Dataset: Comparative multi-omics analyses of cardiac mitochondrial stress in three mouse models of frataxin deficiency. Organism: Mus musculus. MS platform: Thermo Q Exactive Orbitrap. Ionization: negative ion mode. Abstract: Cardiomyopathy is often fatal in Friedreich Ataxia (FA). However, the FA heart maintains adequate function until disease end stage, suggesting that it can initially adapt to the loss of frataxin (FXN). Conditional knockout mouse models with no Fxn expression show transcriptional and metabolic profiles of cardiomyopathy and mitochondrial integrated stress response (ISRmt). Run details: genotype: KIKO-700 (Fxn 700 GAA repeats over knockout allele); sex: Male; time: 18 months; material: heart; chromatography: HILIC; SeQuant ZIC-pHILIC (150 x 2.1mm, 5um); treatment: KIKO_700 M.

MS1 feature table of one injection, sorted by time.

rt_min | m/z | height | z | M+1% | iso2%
7.79 | 282.119 | 2.2e4 | - | - | -
7.79 | 192.088 | 2.2e4 | - | - | -
7.79 | 146.013 | 1.9e4 | - | - | -
7.79 | 258.984 | 1.8e4 | - | - | -
7.79 | 145.041 | 1.6e4 | - | - | -
7.79 | 283.078 | 1.6e4 | - | - | -
7.79 | 112.056 | 1.3e4 | - | - | -
7.81 | 163.061 | 1.1e5 | - | - | -
7.81 | 226.012 | 1.0e5 | - | - | -
7.81 | 210.983 | 6.3e4 | - | - | -
7.81 | 103.044 | 6.2e4 | - | - | -
7.81 | 188.035 | 2.4e4 | - | - | -
7.81 | 144.045 | 1.8e4 | - | - | -
7.81 | 387.026 | 1.5e4 | - | - | -
7.81 | 160.040 | 1.5e4 | - | - | -
7.81 | 153.067 | 1.5e4 | - | - | -
7.83 | 142.998 | 1.3e5 | - | - | -
7.83 | 306.033 | 3.8e4 | - | - | -
7.83 | 290.055 | 2.8e4 | - | - | -
7.83 | 204.000 | 2.6e4 | - | - | -
7.83 | 206.002 | 2.0e4 | - | - | -
7.83 | 372.058 | 2.0e4 | - | - | -
7.83 | 102.028 | 1.8e4 | - | - | -
7.83 | 153.056 | 1.5e4 | - | - | -
7.83 | 443.075 | 1.3e4 | - | - | -
7.85 | 230.047 | 6.8e4 | 1 | 20 | 16
7.85 | 359.015 | 6.7e4 | - | - | -
7.85 | 255.019 | 4.3e4 | - | - | -
7.85 | 305.023 | 3.5e4 | - | - | -
7.85 | 233.021 | 2.8e4 | - | - | -
7.85 | 292.031 | 2.6e4 | - | - | -
7.85 | 284.030 | 2.2e4 | - | - | -
7.85 | 187.010 | 2.1e4 | - | - | -
7.85 | 263.012 | 1.7e4 | - | - | -
7.85 | 197.045 | 1.4e4 | - | - | -
7.87 | 141.011 | 2.0e4 | - | - | -
7.87 | 133.041 | 1.8e4 | - | - | -
7.87 | 256.020 | 1.3e4 | - | - | -
7.87 | 191.046 | 1.3e4 | - | - | -
7.90 | 160.061 | 1.3e5 | - | - | -
7.90 | 138.067 | 1.3e4 | - | - | -
7.92 | 83.014 | 1.5e4 | - | - | -
7.92 | 157.025 | 1.5e4 | - | - | -
7.92 | 166.062 | 1.2e4 | - | - | -
7.94 | 395.041 | 1.5e4 | - | - | -
7.94 | 125.900 | 1.4e4 | - | - | -
7.94 | 195.041 | 1.3e4 | - | - | -
7.94 | 111.028 | 1.2e4 | - | - | -
7.96 | 89.046 | 7.5e4 | - | - | -
7.96 | 138.031 | 5.0e4 | - | - | -
7.96 | 154.026 | 3.7e4 | - | - | -
7.96 | 389.025 | 2.1e4 | - | - | -
7.96 | 419.035 | 2.1e4 | - | - | -
7.96 | 205.003 | 2.0e4 | - | - | -
7.96 | 148.980 | 1.8e4 | - | - | -
7.96 | 200.020 | 1.6e4 | - | - | -
7.96 | 206.046 | 1.6e4 | - | - | -
7.96 | 152.071 | 1.4e4 | - | - | -
7.96 | 100.012 | 1.4e4 | - | - | -
7.98 | 121.944 | 3.1e4 | - | - | -
7.98 | 234.098 | 3.1e4 | - | - | -
7.98 | 219.007 | 2.6e4 | - | - | -
7.98 | 246.981 | 2.1e4 | - | - | -
7.98 | 127.998 | 1.5e4 | - | - | -
8.00 | 172.031 | 4.8e4 | - | - | -
8.00 | 356.965 | 2.2e4 | - | - | -
8.00 | 139.033 | 2.1e4 | - | - | -
8.00 | 131.054 | 1.6e4 | - | - | -
8.02 | 281.051 | 3.9e4 | - | - | -
8.04 | 278.027 | 2.9e4 | - | - | -
8.06 | 293.033 | 6.6e4 | - | - | -
8.06 | 88.821 | 6.2e4 | - | - | -
8.06 | 180.059 | 4.2e4 | - | - | -
8.06 | 300.112 | 3.9e4 | - | - | -
8.06 | 283.041 | 2.9e4 | - | - | -
8.06 | 163.025 | 2.8e4 | - | - | -
8.06 | 441.030 | 1.9e4 | - | - | -
8.08 | 176.035 | 4.5e4 | - | - | -
8.08 | 313.051 | 4.1e4 | - | - | -
8.08 | 373.060 | 3.6e4 | - | - | -
8.08 | 280.067 | 3.5e4 | - | - | -
8.08 | 263.044 | 3.2e4 | - | - | -
8.08 | 203.014 | 2.9e4 | - | - | -
8.11 | 389.038 | 6.9e4 | - | - | -
8.11 | 89.228 | 5.7e4 | - | - | -
8.13 | 233.078 | 6.5e4 | - | - | -
8.13 | 174.002 | 6.1e4 | - | - | -
8.13 | 146.082 | 4.7e4 | - | - | -
8.13 | 222.969 | 3.3e4 | - | - | -
8.13 | 293.055 | 1.7e4 | - | - | -
8.15 | 187.049 | 1.3e5 | 1 | 17 | -
8.15 | 126.998 | 6.8e4 | - | - | -
8.15 | 112.015 | 6.6e4 | - | - | -
8.15 | 128.072 | 5.3e4 | - | - | -
8.15 | 187.033 | 4.3e4 | - | - | -
8.15 | 186.042 | 2.5e4 | - | - | -
8.15 | 208.054 | 1.6e4 | - | - | -
8.17 | 146.983 | 8.6e4 | - | - | -
8.17 | 269.054 | 5.2e4 | - | - | -
8.17 | 151.026 | 5.2e4 | - | - | -
